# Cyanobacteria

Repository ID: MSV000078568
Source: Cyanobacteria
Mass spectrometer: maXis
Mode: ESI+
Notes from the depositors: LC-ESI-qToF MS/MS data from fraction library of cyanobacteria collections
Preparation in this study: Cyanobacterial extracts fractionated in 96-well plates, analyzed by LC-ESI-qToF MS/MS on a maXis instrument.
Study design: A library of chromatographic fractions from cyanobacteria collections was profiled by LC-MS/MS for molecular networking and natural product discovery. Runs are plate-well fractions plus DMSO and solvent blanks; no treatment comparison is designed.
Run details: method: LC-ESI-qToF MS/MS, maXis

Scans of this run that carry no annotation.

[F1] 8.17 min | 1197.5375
256.963/0.05  405.025/0.05  496.702/0.06  605.232/0.06  606.446/0.05  609.277/0.98  610.279/0.53  611.274/1.00  612.272/0.28  613.281/0.19  614.285/0.08  623.260/0.06  630.306/0.05  689.205/0.06  691.189/0.07  865.940/0.05  927.389/0.06  1195.606/0.07

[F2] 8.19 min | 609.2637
149.098/0.07  163.109/0.07  165.129/0.05  193.159/0.07  209.157/0.06  249.190/0.06  445.292/0.22  446.296/0.12  455.388/0.05  511.337/0.06  529.349/1.00  530.353/0.41  530.405/0.08  531.355/0.12  549.368/0.06  593.249/0.06  594.261/0.05  607.256/0.15

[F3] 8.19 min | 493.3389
156.048/0.41  156.066/0.27  161.129/0.28  183.064/0.34  195.070/0.32  235.169/0.43  255.157/0.31  264.161/0.32  279.149/0.45  295.185/0.29  337.207/0.33  350.240/0.35  360.750/0.27  380.260/0.29  390.827/0.31  391.245/1.00  392.250/0.29  393.257/0.39

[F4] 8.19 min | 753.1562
361.171/0.23  543.159/0.43  544.173/0.18  545.157/0.20  545.324/0.20  561.177/0.25  563.165/0.24  609.232/0.26  609.274/0.26  625.241/0.45  627.242/0.47  643.251/0.20  689.202/0.45  705.166/0.31  707.167/1.00  709.160/0.32  710.172/0.18  751.173/0.84

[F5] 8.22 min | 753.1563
379.173/0.18  461.109/0.17  463.236/0.21  543.156/0.34  545.308/0.19  546.159/0.23  563.170/0.21  607.237/0.27  625.243/0.33  627.236/0.50  628.247/0.28  673.240/0.21  689.205/0.28  705.162/0.38  707.164/0.60  709.161/0.24  710.150/0.20  751.175/1.00

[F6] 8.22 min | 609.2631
149.094/0.07  153.060/0.07  163.112/0.07  301.220/0.07  445.291/0.10  446.298/0.11  476.218/0.11  482.197/0.12  504.253/0.08  511.332/0.06  512.334/0.09  529.349/1.00  530.350/0.45  531.241/0.09  531.348/0.09  532.247/0.10  550.264/0.12  607.260/0.16

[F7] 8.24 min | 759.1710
109.108/0.08  458.817/0.07  609.275/0.34  610.277/0.17  611.273/0.31  612.274/0.10  674.248/0.07  689.195/0.47  690.200/0.17  691.196/1.00  692.203/0.31  693.199/0.60  694.200/0.25  710.166/0.14  755.173/0.23  756.165/0.18  757.174/0.10  759.174/0.08

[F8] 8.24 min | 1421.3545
520.362/0.04  689.200/0.23  690.201/0.12  691.198/0.33  692.207/0.10  693.201/0.12  749.255/0.04  751.171/0.45  752.176/0.31  753.171/1.00  754.170/0.44  755.167/0.47  755.261/0.10  756.170/0.23  757.186/0.11  758.185/0.05  759.183/0.12  761.191/0.05

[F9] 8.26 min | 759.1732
514.188/0.08  530.356/0.09  605.349/0.10  609.274/0.39  610.276/0.18  611.275/0.22  612.275/0.13  689.204/0.33  689.310/0.07  690.215/0.36  691.200/1.00  692.206/0.26  693.201/0.39  694.199/0.15  695.209/0.11  710.166/0.09  755.173/0.14  756.176/0.14

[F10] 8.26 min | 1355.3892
288.913/0.01  605.368/0.02  609.272/0.02  684.270/0.01  685.292/0.11  686.293/0.07  687.291/0.13  688.292/0.08  689.202/0.64  690.205/0.27  691.201/1.00  692.205/0.38  693.200/0.43  694.197/0.10  695.214/0.01  696.134/0.01

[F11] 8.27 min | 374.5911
210.108/0.14  223.116/0.35  232.120/0.49  255.150/0.35  264.156/0.74  273.160/0.57  313.124/0.75  314.123/0.43  322.129/0.75  323.130/1.00  331.136/0.49  332.133/0.37  353.092/0.15  354.089/0.22  355.090/0.18  362.093/0.28  363.091/0.93  364.093/0.39

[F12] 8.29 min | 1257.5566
529.351/0.03  609.275/0.28  610.281/0.14  611.274/0.43  611.343/0.03  612.284/0.12  613.280/0.03  667.212/0.03  669.298/0.91  670.299/0.36  671.295/1.00  672.300/0.42  673.288/0.15  674.258/0.03  674.271/0.05  674.318/0.05  675.245/0.04  677.276/0.05

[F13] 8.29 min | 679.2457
147.112/0.07  181.119/0.08  189.113/0.06  221.161/0.06  496.347/0.06  529.348/0.76  530.354/0.32  531.354/0.07  609.275/0.93  610.279/0.36  611.275/1.00  612.283/0.25  613.287/0.11  614.265/0.06  675.414/0.13  677.268/0.13  677.411/0.05  677.465/0.08

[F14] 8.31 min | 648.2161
163.118/0.51  181.126/0.60  221.156/0.52  247.049/0.63  273.159/0.51  315.097/0.75  407.278/0.61  527.308/0.53  533.268/0.53  553.273/0.61  569.285/1.00  571.280/0.63  587.333/0.62  589.288/0.68  607.780/0.55  613.203/0.61  633.199/0.53  646.235/0.97

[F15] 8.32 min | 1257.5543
529.345/0.05  609.277/0.55  610.281/0.25  611.273/0.47  612.282/0.07  667.366/0.04  669.298/0.93  670.304/0.40  671.294/1.00  672.296/0.45  673.250/0.25  673.300/0.17  674.197/0.06  674.251/0.09  675.216/0.04  677.266/0.04  678.238/0.05  691.201/0.07

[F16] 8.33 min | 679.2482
216.120/0.05  236.178/0.05  309.151/0.05  496.356/0.06  529.347/0.59  530.356/0.23  531.359/0.07  555.360/0.05  609.276/0.58  610.281/0.24  611.272/1.00  612.278/0.29  613.283/0.06  617.403/0.06  675.408/0.05  676.190/0.11  677.407/0.07  679.251/0.05

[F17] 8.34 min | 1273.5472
605.347/0.13  609.277/0.98  610.278/0.41  611.273/1.00  612.279/0.34  613.276/0.14  614.294/0.14  627.253/0.14  683.277/0.18  685.286/0.61  686.294/0.36  687.287/0.84  688.288/0.27  689.202/0.22  690.209/0.14  691.194/0.28  691.304/0.15  692.202/0.16

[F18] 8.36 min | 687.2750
139.105/0.04  231.182/0.04  301.221/0.06  454.344/0.05  529.347/0.24  530.347/0.04  545.348/0.05  546.344/0.06  605.362/0.27  606.372/0.12  607.374/0.05  609.277/1.00  610.275/0.30  611.275/0.49  612.278/0.12  640.521/0.04  652.301/0.04  685.286/0.31

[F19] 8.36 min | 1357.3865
177.124/0.05  258.116/0.05  369.085/0.06  410.850/0.05  609.283/0.05  612.270/0.07  685.283/0.08  686.291/0.07  687.301/0.13  689.203/0.65  690.203/0.20  691.199/1.00  692.197/0.33  692.309/0.06  693.194/0.32  694.202/0.20  777.305/0.05  920.873/0.06

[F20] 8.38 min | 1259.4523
529.353/0.04  530.355/0.02  607.258/0.02  609.276/1.00  610.278/0.31  611.273/0.87  612.277/0.21  613.280/0.05  669.291/0.06  670.305/0.05  671.191/0.04  671.300/0.05  672.192/0.02  672.298/0.04  673.188/0.07  675.185/0.03  676.198/0.04  854.208/0.02

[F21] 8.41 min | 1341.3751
593.273/0.17  610.290/0.07  611.275/0.09  671.191/0.34  672.194/0.29  672.288/0.08  673.188/1.00  674.198/0.21  675.188/0.38  676.193/0.13  686.291/0.11  689.203/0.38  691.199/0.75  692.202/0.25  693.197/0.40  694.207/0.13  695.214/0.07  755.436/0.06

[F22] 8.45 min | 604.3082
161.097/0.19  185.130/0.12  193.156/0.13  235.159/0.12  317.091/0.17  401.153/0.14  527.348/0.16  529.349/0.61  551.269/0.17  553.275/0.22  554.286/0.15  569.281/1.00  570.284/0.32  571.284/0.42  572.291/0.26  587.293/0.37  589.293/0.18  601.328/0.13

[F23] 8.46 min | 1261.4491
361.125/0.14  511.330/0.12  529.349/0.11  591.260/0.16  592.273/0.11  609.279/0.76  610.278/0.42  611.272/1.00  612.278/0.57  613.180/0.14  613.274/0.15  671.192/0.29  671.300/0.14  673.186/0.48  673.299/0.26  674.192/0.13  675.193/0.34  676.194/0.14

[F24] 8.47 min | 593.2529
121.103/0.05  125.093/0.07  150.100/0.07  175.150/0.07  302.223/0.05  511.339/0.39  512.346/0.17  515.344/0.06  518.258/0.06  545.259/0.10  547.236/0.13  560.285/0.13  561.283/0.09  572.282/0.19  573.293/0.08  590.268/0.06  590.373/0.06  591.265/1.00

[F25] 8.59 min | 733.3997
130.043/0.10  163.111/0.10  171.117/0.09  381.291/0.11  395.230/0.07  403.108/0.08  493.324/0.51  494.334/0.20  499.312/0.09  553.348/1.00  554.356/0.20  555.355/0.15  613.366/0.68  614.377/0.33  615.375/0.09  673.390/0.24  674.389/0.17  731.207/0.09

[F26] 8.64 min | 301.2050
50.932/0.25  123.961/0.23  140.116/0.40  190.973/0.31  204.134/0.23  221.120/0.29  229.886/0.29  240.239/0.37  241.242/0.24  257.250/0.26  258.251/1.00  259.255/0.64  275.067/0.25  276.253/0.23  288.170/0.28  295.192/0.28  299.150/0.29  299.310/0.25

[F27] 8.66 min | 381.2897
114.948/0.02  125.132/0.02  209.080/0.02  217.192/0.02  270.286/0.02  290.831/0.02  295.193/0.08  296.203/0.03  301.221/0.02  313.204/0.04  331.216/0.05  349.223/0.02  360.253/0.03  373.291/0.02  375.201/0.02  378.787/0.03  379.229/0.02  379.282/1.00

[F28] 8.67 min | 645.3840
192.122/0.08  391.245/0.07  427.279/0.08  489.280/0.21  490.285/0.13  491.279/0.07  511.341/1.00  512.338/0.35  512.696/0.07  513.344/0.09  571.203/0.16  571.361/0.09  572.214/0.11  585.380/0.22  625.429/0.07  641.255/0.08  642.253/0.18  643.263/0.50

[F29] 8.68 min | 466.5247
91.061/1.00  178.082/0.72  185.076/0.79  195.038/0.77  241.029/0.75  255.065/0.82  265.173/0.77  274.151/0.84  304.188/0.67  331.226/0.70  379.291/0.70  422.891/0.70  452.221/0.86  463.268/0.72  464.218/0.77  464.270/0.91  464.302/0.82  464.334/0.79

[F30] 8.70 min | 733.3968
139.043/0.08  299.107/0.09  301.106/0.08  325.268/0.09  374.315/0.08  379.282/1.00  380.283/0.33  381.296/0.79  494.338/0.13  495.128/0.11  553.355/0.13  554.360/0.09  592.271/0.12  613.371/0.12  614.378/0.11  673.394/0.10  731.215/0.11  733.408/0.23

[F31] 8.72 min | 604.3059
137.093/0.19  155.105/0.19  190.990/0.22  219.126/0.21  237.166/0.23  251.122/0.20  263.134/0.24  325.168/0.19  422.853/0.21  529.342/1.00  536.264/0.21  547.382/0.22  551.268/0.32  552.283/0.19  569.293/0.25  587.288/0.19  589.591/0.20  590.408/0.19

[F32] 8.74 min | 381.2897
158.964/0.12  207.134/0.07  241.177/0.07  273.159/0.07  295.197/0.12  296.205/0.07  312.101/0.07  313.202/0.22  323.136/0.08  329.117/0.07  331.216/0.12  332.214/0.08  332.280/0.07  339.976/0.07  342.660/0.06  363.270/0.07  378.795/0.06  379.281/1.00

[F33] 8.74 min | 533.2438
133.066/0.14  157.082/0.13  232.127/0.16  236.129/0.17  237.147/0.18  293.086/0.14  321.225/0.15  377.278/0.15  386.151/0.15  475.651/0.18  487.265/0.16  500.222/0.31  501.230/0.27  506.257/0.21  515.242/1.00  516.247/0.41  517.245/0.23  531.370/0.21

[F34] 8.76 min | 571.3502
189.124/0.09  231.139/0.08  233.034/0.10  249.189/0.11  265.198/0.08  378.094/0.08  429.268/0.12  498.197/0.11  511.338/1.00  512.336/0.37  513.353/0.11  551.265/0.10  553.271/0.09  568.447/0.12  569.227/0.13  569.278/0.10  569.358/0.08  569.596/0.08

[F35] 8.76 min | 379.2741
101.067/0.44  136.127/0.36  149.141/0.35  217.858/0.35  291.904/0.39  295.195/1.00  296.150/0.43  313.207/0.64  319.095/0.43  329.196/0.38  330.892/0.38  331.211/0.90  332.217/0.42  336.374/0.41  360.202/0.38  376.354/0.41  376.779/0.55  377.306/0.38

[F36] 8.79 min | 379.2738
122.036/0.33  156.141/0.39  157.100/0.33  209.125/0.35  210.065/0.35  244.032/0.35  266.899/0.40  279.152/0.43  295.194/0.69  301.213/0.36  313.207/1.00  318.853/0.39  320.379/0.47  325.756/0.38  326.029/0.44  331.213/0.76  357.190/0.33  377.243/0.44

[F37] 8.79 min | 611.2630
111.086/0.08  149.133/0.06  165.126/0.07  197.065/0.07  209.128/0.06  221.152/0.06  232.785/0.07  301.216/0.10  332.414/0.07  353.304/0.07  458.548/0.08  529.343/0.56  530.349/0.21  531.354/0.10  556.411/0.07  565.266/0.11  565.311/0.06  609.271/1.00

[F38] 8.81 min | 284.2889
102.002/0.68  147.067/0.99  163.154/0.62  201.882/0.63  215.170/0.73  221.167/0.81  224.769/0.92  227.195/0.64  232.182/0.71  232.937/0.68  250.183/0.71  252.003/0.65  256.054/0.77  266.269/0.63  270.040/0.96  272.170/0.67  280.814/0.63  282.275/1.00

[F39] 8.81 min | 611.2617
110.061/0.14  149.094/0.15  152.119/0.16  192.108/0.14  263.215/0.14  277.220/0.22  352.272/0.17  379.260/0.14  393.697/0.14  399.106/0.14  429.270/0.15  527.364/0.17  529.348/0.71  530.353/0.51  555.290/0.14  573.267/0.15  601.506/0.15  609.274/1.00

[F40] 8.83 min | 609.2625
55.900/0.13  139.117/0.13  145.104/0.15  152.072/0.12  189.162/0.14  226.947/0.13  264.172/0.15  472.894/0.18  525.834/0.14  527.332/0.30  529.350/1.00  530.350/0.35  531.346/0.24  533.260/0.15  535.273/0.13  601.872/0.14  606.323/0.15  607.284/0.32

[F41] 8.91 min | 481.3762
98.037/0.07  113.019/0.10  183.096/0.06  211.133/0.09  225.145/0.05  281.211/0.06  309.238/0.06  337.269/0.05  338.280/0.13  339.286/0.06  351.251/0.12  352.244/0.05  353.265/0.08  367.284/0.08  378.275/0.05  379.279/1.00  380.285/0.26  463.373/0.24

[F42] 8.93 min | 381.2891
169.028/0.18  209.137/0.19  229.994/0.21  230.181/0.20  257.195/0.20  258.250/0.18  264.167/0.20  295.198/0.26  304.150/0.19  313.204/0.22  320.344/0.20  331.203/0.27  340.265/0.19  342.174/0.18  361.140/0.18  364.782/0.20  374.742/0.21  379.280/1.00

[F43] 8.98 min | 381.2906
109.102/0.47  127.112/0.30  139.076/0.27  181.084/0.30  186.136/0.27  191.080/0.28  211.157/0.27  221.229/0.27  231.200/0.28  267.036/0.29  271.213/0.38  335.138/0.34  343.135/0.29  359.247/0.28  365.327/0.67  366.334/0.32  370.726/0.30  379.279/1.00

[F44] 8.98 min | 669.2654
135.121/0.11  149.098/0.19  153.090/0.13  156.114/0.12  171.133/0.13  225.178/0.11  337.116/0.11  469.297/0.19  511.375/0.13  527.333/0.69  528.336/0.39  587.354/0.81  588.361/0.21  594.759/0.11  609.246/0.13  667.282/0.89  667.457/0.11  669.273/1.00

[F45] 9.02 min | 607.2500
98.072/0.16  119.085/0.19  142.082/0.20  173.132/0.20  269.853/0.17  277.150/0.16  281.091/0.20  289.173/0.20  301.217/0.18  370.726/0.18  395.848/0.16  429.225/0.19  527.336/0.39  529.357/1.00  551.269/0.16  570.275/0.20  605.287/0.18  607.256/0.41

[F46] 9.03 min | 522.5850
182.900/0.75  189.074/0.75  195.071/0.73  221.134/0.90  226.227/0.90  235.136/0.72  251.125/1.00  277.074/0.72  305.258/0.72  322.692/0.75  332.164/0.77  398.383/0.75  408.843/0.85  489.172/0.92  490.211/0.87  503.333/0.78  520.594/0.83  520.821/0.73

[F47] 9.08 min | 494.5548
153.090/0.55  158.967/0.54  200.031/0.55  226.952/0.56  252.885/0.68  263.173/0.60  265.001/0.67  271.319/0.58  288.917/0.56  318.797/0.55  331.225/0.63  362.920/0.55  369.299/0.58  376.899/0.54  379.206/0.60  381.297/1.00  408.320/0.65  461.277/0.73

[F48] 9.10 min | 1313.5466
527.331/0.01  587.353/0.09  588.359/0.04  609.254/0.01  667.281/1.00  668.283/0.33  669.279/0.93  670.281/0.26  671.283/0.06  672.290/0.01

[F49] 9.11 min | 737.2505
91.091/0.06  226.953/0.06  231.118/0.06  269.190/0.06  525.314/0.07  527.329/0.50  528.337/0.08  587.352/0.43  588.361/0.26  589.354/0.10  609.266/0.07  667.284/0.54  668.277/0.20  669.279/1.00  670.276/0.22  671.285/0.08  735.574/0.06  737.247/0.06

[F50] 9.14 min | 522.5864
58.988/0.55  208.904/0.59  223.116/0.55  270.311/0.59  275.192/0.67  288.916/0.53  297.137/0.67  315.129/0.53  383.138/0.68  415.356/0.51  423.307/1.00  424.229/0.74  424.309/0.58  464.745/0.55  477.245/0.58  479.404/0.77  488.318/0.51  519.273/0.56

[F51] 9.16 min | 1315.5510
226.952/0.09  230.009/0.08  265.925/0.11  294.987/0.08  379.275/0.10  411.156/0.08  530.335/0.08  582.523/0.10  587.345/0.14  612.721/0.08  633.728/0.09  667.282/0.74  668.285/0.32  669.278/1.00  670.281/0.42  671.286/0.11  991.032/0.08  1315.560/0.11

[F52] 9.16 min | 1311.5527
63.046/0.06  226.947/0.07  401.165/0.06  463.189/0.05  587.355/0.20  605.206/0.05  667.283/1.00  668.289/0.44  669.279/0.81  670.289/0.32  671.283/0.11  685.260/0.07  961.234/0.07  1029.966/0.06  1098.918/0.06  1200.184/0.06  1212.939/0.09  1228.676/0.08

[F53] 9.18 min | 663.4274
145.100/0.09  181.117/0.09  207.090/0.08  273.180/0.08  317.220/0.09  429.256/0.10  473.289/0.11  498.851/0.08  513.209/0.09  527.332/1.00  528.334/0.17  552.933/0.09  587.354/0.74  588.350/0.20  607.259/0.36  624.791/0.10  628.313/0.09  661.445/0.14

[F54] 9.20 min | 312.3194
109.898/0.14  125.096/0.12  146.894/0.14  159.120/0.13  169.196/0.12  180.103/0.17  182.141/0.12  186.182/0.13  213.109/0.15  253.126/0.15  256.264/1.00  257.257/0.14  271.265/0.13  272.268/0.13  295.257/0.13  301.694/0.13  310.135/0.21  310.303/0.12

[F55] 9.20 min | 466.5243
121.099/0.82  153.124/0.96  161.069/0.92  164.972/0.82  194.938/0.78  228.999/0.96  244.216/0.96  261.111/0.84  263.079/0.82  297.192/0.86  330.906/1.00  332.893/0.98  385.244/0.82  397.319/0.80  405.910/0.88  445.373/0.80  450.343/0.80  460.319/0.82

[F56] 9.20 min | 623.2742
183.142/0.25  322.296/0.24  459.220/0.29  487.242/0.33  496.839/0.26  503.242/0.52  508.280/0.41  530.257/0.28  535.270/0.33  536.283/0.29  545.250/1.00  546.253/0.80  547.253/0.28  554.877/0.25  564.267/0.26  573.250/0.63  574.246/0.29  605.275/0.41

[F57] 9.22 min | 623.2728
226.952/0.17  477.230/0.33  486.196/0.35  513.243/0.20  514.224/0.19  531.225/0.30  535.271/0.24  536.263/0.23  545.253/1.00  546.253/0.51  547.260/0.26  550.815/0.17  565.315/0.23  573.246/0.79  575.270/0.21  605.274/0.79  606.276/0.38  621.451/0.17

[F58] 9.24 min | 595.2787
57.077/0.37  288.922/0.41  290.685/0.38  400.841/0.37  450.244/0.68  468.261/0.37  477.236/1.00  493.215/0.37  549.277/0.53  551.304/0.62  559.396/0.38  565.291/0.50  566.281/0.75  567.294/0.55  568.275/0.41  577.278/0.98  593.282/0.67  593.382/0.51

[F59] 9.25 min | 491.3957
91.055/0.39  147.115/0.39  177.116/0.38  178.060/0.49  209.134/0.51  226.123/0.46  226.944/0.68  243.287/0.39  270.311/0.58  288.914/1.00  326.767/0.37  353.080/0.37  380.831/0.39  387.255/0.39  449.342/0.38  472.241/0.43  472.358/0.78  481.284/0.42

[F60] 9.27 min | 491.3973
139.041/0.78  147.014/0.78  163.149/0.78  200.958/0.65  218.929/0.81  221.943/0.64  226.956/1.00  288.934/0.68  319.974/0.71  336.937/0.58  345.085/0.71  354.757/0.70  358.935/0.67  425.033/0.72  449.326/0.75  462.812/0.72  474.792/0.62  488.330/0.75

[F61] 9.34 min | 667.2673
209.154/0.17  226.955/0.31  249.142/0.18  249.196/0.17  429.252/0.28  511.343/0.81  512.350/0.18  527.336/0.80  528.338/0.22  587.348/1.00  588.359/0.29  589.363/0.19  591.255/0.18  597.256/0.20  663.433/0.33  664.440/0.87  664.942/0.84  665.460/0.19

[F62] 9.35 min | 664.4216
225.154/0.30  261.104/0.24  342.089/0.31  412.335/0.26  429.311/0.25  434.374/0.24  455.693/0.25  498.402/0.24  527.339/0.85  528.325/0.33  572.331/0.25  587.354/1.00  607.272/0.38  622.817/0.26  632.204/0.26  653.928/0.29  661.432/0.33  662.437/0.25

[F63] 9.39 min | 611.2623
135.043/0.04  214.989/0.04  222.160/0.04  263.325/0.04  372.065/0.04  430.909/0.05  448.263/0.04  493.226/0.04  524.844/0.04  527.331/0.08  529.351/0.26  530.356/0.14  563.252/0.04  566.797/0.04  608.262/0.12  609.185/0.04  609.275/1.00  609.531/0.05

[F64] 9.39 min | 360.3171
102.088/0.34  105.070/0.88  106.072/0.43  107.070/0.27  122.094/1.00  123.096/0.30  128.146/0.29  149.017/0.33  158.961/0.69  166.065/0.31  168.834/0.34  172.950/0.38  180.087/0.27  183.234/0.33  226.949/0.41  258.275/0.32  299.055/0.26  351.119/0.32

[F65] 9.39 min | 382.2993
70.981/0.95  89.018/0.73  99.058/0.86  100.075/0.89  115.112/0.75  131.083/0.87  175.143/1.00  181.042/0.86  217.201/0.86  229.162/0.86  251.242/0.84  282.287/0.77  286.166/0.77  347.196/0.93  360.070/0.79  365.317/0.73  379.299/0.91  380.280/0.79

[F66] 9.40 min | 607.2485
133.105/0.17  135.080/0.12  161.127/0.13  162.109/0.14  165.120/0.14  249.152/0.14  249.192/0.13  317.100/0.12  431.285/0.12  439.454/0.13  463.309/0.15  502.244/0.13  507.293/0.13  523.409/0.13  527.328/0.21  529.349/1.00  530.358/0.20  607.257/0.92

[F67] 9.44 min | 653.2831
148.122/0.56  266.281/0.53  382.313/0.77  386.821/0.54  422.245/0.92  451.218/1.00  466.237/0.57  503.246/0.56  522.303/0.66  549.279/0.67  565.280/0.62  566.283/0.82  575.253/0.62  576.266/0.64  607.286/0.58  620.414/0.90  620.917/0.65  637.296/0.53

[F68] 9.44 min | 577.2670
105.011/0.22  304.911/0.21  391.206/0.20  420.189/0.22  421.283/0.24  434.232/0.32  448.225/0.20  449.237/0.29  503.250/0.22  521.251/0.22  521.290/0.33  522.270/0.25  535.863/0.21  549.285/1.00  550.283/0.23  551.279/0.31  561.289/0.31  574.343/0.23

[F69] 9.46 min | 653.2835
407.217/0.32  421.248/0.27  451.219/0.25  465.235/0.26  466.232/0.31  503.240/0.28  504.243/0.26  521.289/0.23  522.299/0.40  537.250/0.29  549.281/0.63  566.288/1.00  567.284/0.35  575.265/0.37  576.270/0.37  593.279/0.45  594.274/0.42  635.288/0.59

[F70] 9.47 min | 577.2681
296.085/0.27  421.234/0.58  447.209/0.60  448.232/0.25  460.213/0.50  461.194/0.59  461.241/0.38  491.200/0.24  503.239/0.35  504.244/0.24  505.247/0.25  521.253/0.31  522.251/0.31  532.238/0.29  549.284/1.00  550.287/0.53  561.280/0.67  562.280/0.35

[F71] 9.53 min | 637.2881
226.951/0.26  362.924/0.21  459.217/0.27  473.233/0.28  474.237/0.21  487.248/0.29  503.245/0.32  513.226/0.20  545.253/0.57  549.284/0.29  559.268/1.00  560.276/0.57  565.284/0.23  574.260/0.30  587.260/0.30  588.254/0.26  619.290/0.80  620.294/0.28

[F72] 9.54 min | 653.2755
74.035/0.09  133.105/0.11  161.130/0.08  165.131/0.15  233.154/0.09  353.095/0.08  492.221/0.08  504.263/0.09  511.340/0.87  512.343/0.33  567.283/0.08  591.268/0.19  592.266/0.12  593.263/0.21  594.280/0.11  635.654/0.09  649.542/0.08  651.287/1.00

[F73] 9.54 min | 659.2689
176.148/0.57  247.161/0.61  270.276/0.54  288.917/0.59  385.241/0.57  389.197/0.58  421.725/0.54  437.308/0.81  472.181/0.55  481.220/0.54  484.285/0.54  495.270/0.81  555.900/0.55  573.384/0.61  596.239/0.77  627.264/0.87  641.268/1.00  656.486/0.63

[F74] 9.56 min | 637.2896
459.219/0.09  473.235/0.14  503.241/0.12  504.245/0.10  515.243/0.10  535.270/0.10  545.255/0.43  546.259/0.22  549.284/0.13  559.268/1.00  560.272/0.48  561.278/0.11  565.279/0.10  573.249/0.18  574.251/0.10  587.266/0.20  619.290/0.55  620.297/0.22
